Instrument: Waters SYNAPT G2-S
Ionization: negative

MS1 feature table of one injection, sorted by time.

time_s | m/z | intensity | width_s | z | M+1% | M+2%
346 | 197.118 | 7.5e2 | 4 | - | - | -
346 | 311.114 | 7.1e2 | 6 | - | - | -
346 | 405.071 | 7.0e2 | 17 | 1 | 41 | -
346 | 385.149 | 5.4e2 | 8 | - | - | -
346 | 370.962 | 5.0e2 | 13 | - | - | -
346 | 240.032 | 2.2e2 | 14 | - | - | -
347 | 443.189 | 1.5e3 | 4 | - | - | -
347 | 459.220 | 1.0e3 | 8 | - | - | -
347 | 357.102 | 4.8e2 | 4 | - | - | -
347 | 547.011 | 4.6e2 | 15 | - | - | -
347 | 121.029 | 4.2e2 | 30 | - | - | -
347 | 378.158 | 3.3e2 | 10 | - | - | -
347 | 395.004 | 2.1e2 | 14 | - | - | -
348 | 363.164 | 2.1e3 | 4 | - | - | -
348 | 429.210 | 1.6e3 | 5 | 1 | 21 | -
348 | 174.956 | 1.4e3 | 58 | - | - | -
348 | 373.147 | 8.8e2 | 3 | - | - | -
348 | 301.146 | 6.3e2 | 4 | - | - | -
348 | 242.996 | 3.3e2 | 33 | - | - | -
348 | 146.961 | 3.2e2 | 11 | - | - | -
349 | 452.954 | 1.4e3 | 14 | 1 | 20 | -
349 | 271.154 | 1.2e3 | 8 | 1 | 15 | -
349 | 243.123 | 5.5e2 | 7 | - | - | -
349 | 137.061 | 5.2e2 | 15 | - | - | -
349 | 145.931 | 4.1e2 | 23 | - | - | -
349 | 195.046 | 3.9e2 | 12 | - | - | -
349 | 285.169 | 3.4e2 | 11 | - | - | -
349 | 193.035 | 3.3e2 | 10 | - | - | -
349 | 462.962 | 3.2e2 | 18 | - | - | -
349 | 333.085 | 2.4e2 | 11 | - | - | -
349 | 557.023 | 2.1e2 | 7 | - | - | -
350 | 423.163 | 6.5e2 | 4 | - | - | -
350 | 429.173 | 6.0e2 | 9 | - | - | -
350 | 336.007 | 5.4e2 | 16 | - | - | -
350 | 468.947 | 4.5e2 | 13 | - | - | -
350 | 136.922 | 3.8e2 | 8 | - | - | -
350 | 295.128 | 3.4e2 | 5 | - | - | -
350 | 247.098 | 2.8e2 | 12 | - | - | -
350 | 315.180 | 2.6e2 | 10 | - | - | -
350 | 212.002 | 2.6e2 | 7 | - | - | -
350 | 400.992 | 2.6e2 | 11 | - | - | -
350 | 270.831 | 2.3e2 | 6 | - | - | -
350 | 461.234 | 2.2e2 | 10 | - | - | -
350 | 459.181 | 2.1e2 | 7 | - | - | -
351 | 432.221 | 2.1e3 | 6 | - | - | -
351 | 354.987 | 1.6e3 | 15 | 1 | 24 | -
351 | 491.116 | 1.1e3 | 5 | - | - | -
351 | 370.983 | 1.1e3 | 12 | 1 | 19 | -
351 | 325.091 | 9.4e2 | 14 | - | - | -
351 | 253.144 | 5.7e2 | 12 | - | - | -
351 | 200.010 | 3.6e2 | 5 | - | - | -
351 | 352.820 | 3.6e2 | 10 | - | - | -
351 | 313.061 | 2.9e2 | 17 | - | - | -
351 | 495.221 | 2.7e2 | 9 | - | - | -
351 | 283.264 | 2.3e2 | 21 | - | - | -
352 | 321.061 | 2.0e3 | 7 | - | - | -
352 | 318.061 | 1.9e3 | 5 | - | - | -
352 | 287.149 | 1.8e3 | 5 | - | - | -
352 | 343.043 | 1.4e3 | 5 | - | - | -
352 | 285.064 | 1.3e3 | 8 | - | - | -
352 | 301.038 | 1.3e3 | 6 | - | - | -
352 | 239.069 | 1.3e3 | 4 | - | - | -
352 | 627.130 | 1.2e3 | 10 | 1 | 25 | -
352 | 284.035 | 1.1e3 | 4 | - | - | -
352 | 281.102 | 1.1e3 | 16 | - | - | -
352 | 441.177 | 8.2e2 | 6 | - | - | -
352 | 365.028 | 8.2e2 | 6 | - | - | -
352 | 359.010 | 7.9e2 | 4 | - | - | -
352 | 291.143 | 6.4e2 | 6 | - | - | -
352 | 291.082 | 6.4e2 | 6 | - | - | -
352 | 265.144 | 5.2e2 | 15 | - | - | -
352 | 413.216 | 4.3e2 | 5 | - | - | -
352 | 227.128 | 3.6e2 | 16 | - | - | -
352 | 162.023 | 3.1e2 | 6 | - | - | -
352 | 393.065 | 2.7e2 | 7 | - | - | -
352 | 203.081 | 2.5e2 | 11 | - | - | -
353 | 503.079 | 2.7e3 | 5 | - | - | -
353 | 801.325 | 2.6e3 | 6 | 1 | 38 | 18
353 | 283.060 | 1.3e3 | 5 | - | - | -
353 | 303.143 | 1.1e3 | 6 | - | - | -
353 | 725.341 | 1.0e3 | 5 | - | - | -
353 | 525.151 | 9.8e2 | 5 | - | - | -
353 | 306.993 | 8.1e2 | 10 | - | - | -
353 | 292.122 | 6.4e2 | 5 | - | - | -
353 | 340.037 | 4.0e2 | 8 | - | - | -
353 | 527.040 | 3.7e2 | 15 | - | - | -
353 | 181.052 | 3.4e2 | 10 | - | - | -
353 | 362.166 | 3.1e2 | 15 | - | - | -
353 | 178.051 | 2.9e2 | 11 | - | - | -
353 | 287.059 | 2.6e2 | 15 | - | - | -
353 | 213.114 | 2.6e2 | 9 | - | - | -
354 | 403.195 | 1.2e3 | 4 | - | - | -
354 | 431.225 | 8.4e2 | 9 | - | - | -
354 | 417.210 | 8.1e2 | 6 | - | - | -
354 | 413.179 | 8.1e2 | 9 | 1 | 20 | -
354 | 363.200 | 7.7e2 | 7 | - | - | -
354 | 333.153 | 6.7e2 | 5 | - | - | -
354 | 480.094 | 5.3e2 | 8 | - | - | -
354 | 295.154 | 4.5e2 | 5 | - | - | -
354 | 332.152 | 3.8e2 | 13 | - | - | -
354 | 137.024 | 3.5e2 | 14 | - | - | -
354 | 237.078 | 3.1e2 | 5 | - | - | -
354 | 486.177 | 2.9e2 | 8 | - | - | -
354 | 428.134 | 2.9e2 | 8 | - | - | -
354 | 378.162 | 2.9e2 | 8 | - | - | -
355 | 404.172 | 2.9e3 | 11 | 1 | 30 | -
355 | 353.101 | 2.1e3 | 3 | - | - | -
355 | 445.239 | 2.0e3 | 4 | 1 | 24 | -
355 | 427.157 | 1.9e3 | 4 | - | - | -
355 | 284.149 | 1.8e3 | 7 | - | - | -
355 | 407.171 | 1.3e3 | 4 | - | - | -
355 | 350.997 | 1.2e3 | 4 | 1 | 25 | -
355 | 445.205 | 1.1e3 | 6 | - | - | -
355 | 341.102 | 9.2e2 | 3 | - | - | -
355 | 211.097 | 7.0e2 | 5 | - | - | -
355 | 318.137 | 5.5e2 | 6 | - | - | -
355 | 397.185 | 5.0e2 | 8 | - | - | -
355 | 232.975 | 4.7e2 | 20 | - | - | -
355 | 342.104 | 3.9e2 | 3 | - | - | -
355 | 111.009 | 3.0e2 | 22 | - | - | -
355 | 282.105 | 2.6e2 | 16 | - | - | -
355 | 381.155 | 2.3e2 | 7 | - | - | -
356 | 242.139 | 2.4e3 | 3 | - | - | -
356 | 519.110 | 1.2e3 | 3 | - | - | -
356 | 508.218 | 9.2e2 | 4 | - | - | -
356 | 373.184 | 7.7e2 | 6 | - | - | -
356 | 349.164 | 5.8e2 | 11 | - | - | -
356 | 345.154 | 3.0e2 | 6 | - | - | -
358 | 239.070 | 1.6e3 | 4 | - | - | -
358 | 303.216 | 9.5e2 | 5 | - | - | -
358 | 181.053 | 6.0e2 | 7 | - | - | -
358 | 453.172 | 5.8e2 | 6 | - | - | -
358 | 390.192 | 5.2e2 | 3 | - | - | -
358 | 224.047 | 3.8e2 | 14 | - | - | -
358 | 225.113 | 3.6e2 | 14 | - | - | -
359 | 299.056 | 6.9e2 | 4 | - | - | -
359 | 371.111 | 6.0e2 | 4 | - | - | -
359 | 240.123 | 5.3e2 | 6 | - | - | -
359 | 183.102 | 5.2e2 | 8 | - | - | -
359 | 301.036 | 4.8e2 | 6 | - | - | -
359 | 277.001 | 4.8e2 | 27 | - | - | -
359 | 109.029 | 3.1e2 | 10 | - | - | -
360 | 155.108 | 1.3e3 | 4 | - | - | -
360 | 267.123 | 1.3e3 | 4 | - | - | -
360 | 339.031 | 1.1e3 | 13 | - | - | -
360 | 337.000 | 9.3e2 | 7 | - | - | -
360 | 280.973 | 6.4e2 | 15 | - | - | -
360 | 379.083 | 5.4e2 | 6 | - | - | -
360 | 395.040 | 4.8e2 | 9 | - | - | -
360 | 305.014 | 4.7e2 | 8 | - | - | -
360 | 427.194 | 4.0e2 | 15 | - | - | -
360 | 425.176 | 3.7e2 | 13 | - | - | -
360 | 386.162 | 3.6e2 | 7 | - | - | -
360 | 379.174 | 3.3e2 | 4 | - | - | -
360 | 405.211 | 3.0e2 | 12 | - | - | -
360 | 193.036 | 2.9e2 | 10 | - | - | -
361 | 197.154 | 3.3e3 | 4 | - | - | -
361 | 285.079 | 2.5e3 | 6 | 1 | 16 | -
361 | 332.116 | 1.8e3 | 5 | 1 | 18 | -
361 | 321.091 | 1.7e3 | 5 | 1 | 18 | -
361 | 275.004 | 1.1e3 | 12 | - | - | -
361 | 407.168 | 9.1e2 | 3 | - | - | -
361 | 201.023 | 7.3e2 | 12 | - | - | -
361 | 297.133 | 7.2e2 | 3 | - | - | -
361 | 199.097 | 6.5e2 | 5 | - | - | -
361 | 267.160 | 6.3e2 | 15 | - | - | -
361 | 513.067 | 5.9e2 | 18 | - | - | -
361 | 455.187 | 5.8e2 | 6 | - | - | -
361 | 423.075 | 5.5e2 | 4 | - | - | -
361 | 229.144 | 5.2e2 | 4 | - | - | -
361 | 401.179 | 5.1e2 | 8 | - | - | -
361 | 187.097 | 4.5e2 | 13 | - | - | -
361 | 187.007 | 4.0e2 | 9 | - | - | -
361 | 266.138 | 3.5e2 | 4 | - | - | -
361 | 541.025 | 3.5e2 | 27 | - | - | -
361 | 283.153 | 3.4e2 | 9 | - | - | -
362 | 463.120 | 2.8e3 | 5 | 1 | 14 | -
362 | 198.113 | 2.2e3 | 7 | - | - | -
362 | 250.111 | 2.1e3 | 5 | - | - | -
362 | 251.095 | 2.0e3 | 7 | - | - | -
362 | 281.138 | 1.7e3 | 6 | - | - | -
362 | 268.154 | 1.7e3 | 3 | - | - | -
362 | 415.194 | 9.0e2 | 3 | - | - | -
362 | 343.175 | 8.2e2 | 5 | - | - | -
362 | 273.169 | 7.8e2 | 7 | - | - | -
362 | 378.156 | 7.7e2 | 8 | - | - | -
362 | 323.022 | 4.1e2 | 5 | - | - | -
362 | 399.164 | 3.2e2 | 16 | - | - | -
362 | 403.157 | 3.1e2 | 13 | - | - | -
362 | 367.010 | 2.9e2 | 12 | - | - | -
363 | 346.132 | 1.6e3 | 4 | - | - | -
363 | 431.225 | 1.4e3 | 5 | - | - | -
363 | 411.198 | 1.2e3 | 4 | - | - | -
363 | 409.184 | 9.2e2 | 7 | - | - | -
363 | 375.200 | 8.6e2 | 7 | - | - | -
363 | 473.067 | 6.3e2 | 6 | - | - | -
363 | 255.159 | 5.2e2 | 5 | - | - | -
363 | 271.061 | 2.9e2 | 5 | - | - | -
364 | 457.202 | 9.5e2 | 9 | - | - | -
364 | 270.170 | 5.4e2 | 7 | - | - | -
365 | 387.163 | 1.7e3 | 7 | - | - | -
365 | 434.953 | 1.7e3 | 3 | - | - | -
365 | 434.811 | 1.4e3 | 5 | - | - | -
365 | 441.098 | 1.3e3 | 5 | - | - | -
365 | 434.829 | 1.2e3 | 4 | - | - | -
365 | 440.978 | 1.0e3 | 8 | 3 | 71 | -
365 | 684.663 | 8.2e2 | 6 | - | - | -
365 | 437.677 | 7.8e2 | 8 | - | - | -
365 | 435.079 | 7.8e2 | 5 | - | - | -
365 | 441.212 | 7.5e2 | 14 | - | - | -
366 | 435.063 | 1.1e3 | 6 | - | - | -
366 | 909.412 | 1.0e3 | 4 | 2 | 59 | -
366 | 435.106 | 9.8e2 | 7 | - | - | -
366 | 434.931 | 8.6e2 | 5 | - | - | -
366 | 684.453 | 8.3e2 | 4 | - | - | -
366 | 693.149 | 7.1e2 | 5 | - | - | -
366 | 441.113 | 6.3e2 | 10 | - | - | -
366 | 441.202 | 5.4e2 | 7 | - | - | -
367 | 438.840 | 2.4e3 | 6 | - | - | -
367 | 438.816 | 1.6e3 | 5 | 3 | 103 | -
367 | 438.776 | 1.6e3 | 7 | 2 | 54 | -
367 | 437.869 | 1.5e3 | 6 | - | - | -
367 | 909.441 | 1.4e3 | 6 | - | - | -
367 | 438.712 | 1.3e3 | 6 | - | - | -
367 | 438.793 | 1.2e3 | 6 | 3 | 101 | -
367 | 437.751 | 1.2e3 | 7 | - | - | -
367 | 908.846 | 1.0e3 | 4 | 3 | 86 | -
367 | 437.798 | 9.7e2 | 6 | - | - | -
367 | 444.813 | 9.6e2 | 5 | - | - | -
367 | 690.370 | 9.0e2 | 7 | - | - | -
367 | 689.161 | 8.9e2 | 4 | - | - | -
367 | 689.886 | 8.6e2 | 4 | - | - | -
367 | 688.580 | 8.3e2 | 6 | 2 | 98 | -
367 | 444.781 | 8.3e2 | 7 | - | - | -
367 | 689.909 | 8.2e2 | 9 | - | - | -
367 | 438.578 | 7.8e2 | 5 | - | - | -
367 | 444.891 | 7.7e2 | 6 | - | - | -
367 | 434.878 | 7.7e2 | 7 | - | - | -
367 | 437.611 | 7.5e2 | 6 | - | - | -
367 | 437.829 | 7.4e2 | 6 | 3 | 126 | -
367 | 444.959 | 7.2e2 | 8 | - | - | -
367 | 689.748 | 7.1e2 | 7 | - | - | -
367 | 444.913 | 6.8e2 | 9 | - | - | -
367 | 435.278 | 6.2e2 | 5 | - | - | -
367 | 441.515 | 5.8e2 | 11 | - | - | -
367 | 444.943 | 5.5e2 | 8 | - | - | -
367 | 441.627 | 4.7e2 | 7 | - | - | -
368 | 439.005 | 2.3e3 | 5 | 2 | 37 | -
368 | 438.092 | 2.1e3 | 5 | - | - | -
368 | 690.135 | 2.0e3 | 7 | - | - | -
368 | 439.086 | 2.0e3 | 4 | - | - | -
368 | 438.286 | 1.7e3 | 4 | - | - | -
368 | 439.204 | 1.7e3 | 6 | - | - | -
368 | 439.224 | 1.6e3 | 6 | - | - | -
368 | 438.051 | 1.5e3 | 5 | 3 | 54 | -
368 | 437.932 | 1.5e3 | 7 | - | - | -
368 | 690.255 | 1.3e3 | 3 | - | - | -
368 | 437.887 | 1.3e3 | 7 | 3 | 73 | -
368 | 438.804 | 1.2e3 | 7 | - | - | -
368 | 438.830 | 1.2e3 | 5 | - | - | -
368 | 688.732 | 1.2e3 | 6 | - | - | -
368 | 437.905 | 1.1e3 | 8 | 3 | 78 | -
368 | 909.643 | 1.0e3 | 4 | - | - | -
368 | 910.733 | 9.3e2 | 7 | - | - | -
368 | 445.233 | 8.7e2 | 6 | - | - | -
368 | 690.336 | 8.6e2 | 6 | - | - | -
368 | 910.082 | 8.0e2 | 4 | - | - | -
368 | 909.960 | 7.7e2 | 6 | - | - | -
368 | 441.084 | 7.2e2 | 6 | - | - | -
368 | 688.631 | 6.9e2 | 6 | 2 | 68 | -
368 | 690.857 | 6.7e2 | 10 | - | - | -
368 | 910.836 | 6.6e2 | 11 | - | - | -
368 | 438.310 | 6.4e2 | 8 | - | - | -
368 | 689.704 | 6.3e2 | 7 | - | - | -
368 | 908.950 | 5.7e2 | 4 | - | - | -
368 | 435.300 | 5.7e2 | 8 | - | - | -
368 | 910.411 | 5.5e2 | 6 | - | - | -
368 | 444.009 | 5.3e2 | 7 | - | - | -
368 | 443.787 | 5.1e2 | 8 | - | - | -
368 | 440.386 | 4.7e2 | 8 | - | - | -
370 | 438.898 | 2.2e3 | 3 | - | - | -
370 | 439.065 | 1.7e3 | 4 | - | - | -
370 | 909.359 | 1.4e3 | 5 | 3 | 82 | -
370 | 438.001 | 1.4e3 | 8 | - | - | -
370 | 439.305 | 1.2e3 | 6 | - | - | -
370 | 690.456 | 1.2e3 | 3 | - | - | -
370 | 437.852 | 1.2e3 | 5 | 3 | 121 | -
370 | 438.919 | 1.1e3 | 10 | - | - | -
370 | 690.053 | 1.1e3 | 5 | 2 | 63 | -
370 | 688.709 | 1.1e3 | 6 | - | - | -
370 | 438.852 | 1.1e3 | 8 | 3 | 101 | -
370 | 437.782 | 9.5e2 | 7 | 3 | 86 | -
370 | 690.426 | 9.4e2 | 6 | - | - | -
370 | 445.249 | 9.4e2 | 6 | - | - | -
370 | 438.065 | 9.2e2 | 7 | - | - | -
370 | 909.769 | 9.1e2 | 5 | - | - | -
370 | 437.767 | 9.0e2 | 6 | 2 | 57 | -
370 | 444.092 | 7.9e2 | 4 | - | - | -
370 | 435.182 | 7.9e2 | 6 | - | - | -
370 | 698.424 | 7.7e2 | 7 | - | - | -
370 | 688.470 | 7.7e2 | 6 | 3 | 154 | -
370 | 690.646 | 7.6e2 | 6 | - | - | -
370 | 909.609 | 7.4e2 | 4 | - | - | -
370 | 910.022 | 7.4e2 | 6 | - | - | -
370 | 443.971 | 7.1e2 | 7 | - | - | -
370 | 910.243 | 6.8e2 | 8 | - | - | -
370 | 439.376 | 6.5e2 | 6 | - | - | -
370 | 444.236 | 6.3e2 | 8 | - | - | -
370 | 445.356 | 6.3e2 | 6 | - | - | -
370 | 914.398 | 5.6e2 | 6 | - | - | -
370 | 910.711 | 4.9e2 | 6 | - | - | -
371 | 439.032 | 1.4e3 | 9 | 3 | 51 | -
371 | 438.021 | 1.2e3 | 7 | - | - | -
371 | 690.022 | 1.1e3 | 6 | 2 | 100 | -
371 | 438.131 | 1.1e3 | 5 | - | - | -
371 | 439.177 | 9.1e2 | 9 | - | - | -
371 | 445.176 | 7.7e2 | 10 | - | - | -
371 | 909.797 | 6.5e2 | 6 | - | - | -
372 | 437.971 | 1.6e3 | 6 | - | - | -
372 | 909.883 | 9.4e2 | 6 | - | - | -
372 | 445.285 | 9.3e2 | 5 | - | - | -
373 | 381.156 | 1.9e3 | 8 | - | - | -
373 | 393.062 | 5.7e2 | 10 | - | - | -
374 | 450.206 | 3.6e2 | 8 | - | - | -
375 | 411.199 | 1.4e3 | 8 | - | - | -
375 | 419.225 | 1.2e3 | 5 | - | - | -
375 | 347.169 | 6.9e2 | 5 | - | - | -
375 | 201.022 | 6.4e2 | 8 | - | - | -
375 | 450.444 | 5.3e2 | 7 | - | - | -
376 | 255.158 | 1.0e3 | 4 | - | - | -
376 | 417.208 | 7.9e2 | 7 | - | - | -
376 | 241.086 | 4.3e2 | 5 | - | - | -
377 | 263.004 | 1.6e3 | 9 | - | - | -
377 | 445.241 | 1.1e3 | 4 | - | - | -
377 | 413.179 | 6.2e2 | 21 | - | - | -
377 | 229.144 | 3.3e2 | 14 | - | - | -
378 | 475.084 | 2.7e3 | 7 | - | - | -
378 | 423.123 | 2.7e3 | 3 | - | - | -
378 | 371.129 | 2.6e3 | 3 | - | - | -
378 | 113.024 | 2.4e3 | 6 | - | - | -
378 | 343.023 | 4.9e2 | 7 | - | - | -
378 | 409.183 | 4.1e2 | 5 | - | - | -
378 | 440.991 | 3.8e2 | 5 | - | - | -
379 | 375.199 | 1.5e3 | 3 | - | - | -
379 | 495.219 | 1.1e3 | 4 | - | - | -
379 | 292.121 | 1.1e3 | 4 | - | - | -
379 | 149.061 | 1.1e3 | 10 | - | - | -
379 | 411.163 | 8.4e2 | 3 | - | - | -
379 | 319.047 | 5.9e2 | 10 | - | - | -
380 | 200.129 | 3.1e3 | 5 | - | - | -
380 | 351.052 | 1.8e3 | 7 | 1 | 24 | -
380 | 329.159 | 1.8e3 | 6 | - | - | -
380 | 212.128 | 1.7e3 | 5 | - | - | -
380 | 214.144 | 1.6e3 | 5 | - | - | -
380 | 461.104 | 1.4e3 | 3 | - | - | -
380 | 525.228 | 1.2e3 | 5 | - | - | -
380 | 271.154 | 8.3e2 | 9 | - | - | -
380 | 349.130 | 4.2e2 | 5 | - | - | -
380 | 217.018 | 2.7e2 | 11 | - | - | -
382 | 331.137 | 2.2e3 | 4 | 1 | 24 | -
382 | 375.084 | 2.2e3 | 5 | - | - | -
382 | 175.024 | 2.2e3 | 7 | - | - | -
382 | 551.114 | 1.7e3 | 3 | - | - | -
382 | 334.164 | 1.4e3 | 5 | - | - | -
382 | 348.146 | 1.1e3 | 5 | - | - | -
382 | 297.169 | 1.1e3 | 4 | - | - | -
382 | 407.168 | 9.4e2 | 5 | - | - | -
382 | 455.187 | 8.7e2 | 5 | - | - | -
382 | 245.012 | 2.9e2 | 13 | - | - | -
383 | 215.128 | 1.8e3 | 4 | - | - | -
383 | 375.153 | 1.5e3 | 3 | - | - | -
383 | 361.150 | 1.4e3 | 6 | - | - | -
383 | 169.123 | 2.4e2 | 6 | - | - | -
384 | 457.206 | 1.2e3 | 6 | - | - | -
384 | 389.178 | 7.9e2 | 7 | - | - | -
384 | 249.115 | 7.1e2 | 7 | - | - | -
384 | 162.023 | 7.0e2 | 7 | - | - | -
384 | 180.912 | 5.9e2 | 62 | - | - | -
384 | 344.151 | 5.6e2 | 9 | - | - | -
384 | 459.218 | 4.4e2 | 9 | - | - | -
384 | 362.147 | 4.1e2 | 7 | - | - | -
384 | 453.171 | 4.0e2 | 10 | - | - | -
384 | 468.947 | 2.1e2 | 12 | - | - | -
385 | 364.178 | 1.6e3 | 4 | - | - | -
385 | 378.157 | 6.8e2 | 11 | - | - | -
385 | 346.130 | 6.4e2 | 5 | - | - | -
385 | 235.133 | 4.4e2 | 11 | - | - | -
385 | 299.186 | 4.1e2 | 17 | - | - | -
385 | 205.978 | 2.7e2 | 13 | - | - | -
386 | 161.100 | 1.8e3 | 5 | - | - | -
386 | 307.030 | 8.6e2 | 8 | - | - | -
386 | 270.170 | 8.3e2 | 5 | - | - | -
386 | 358.129 | 8.1e2 | 9 | - | - | -
386 | 163.040 | 6.8e2 | 5 | - | - | -
386 | 475.082 | 6.6e2 | 13 | - | - | -
386 | 431.225 | 6.4e2 | 8 | - | - | -
386 | 226.017 | 4.7e2 | 12 | - | - | -
386 | 379.012 | 2.7e2 | 16 | - | - | -
387 | 401.215 | 3.4e3 | 5 | - | - | -
387 | 283.060 | 2.8e3 | 3 | - | - | -
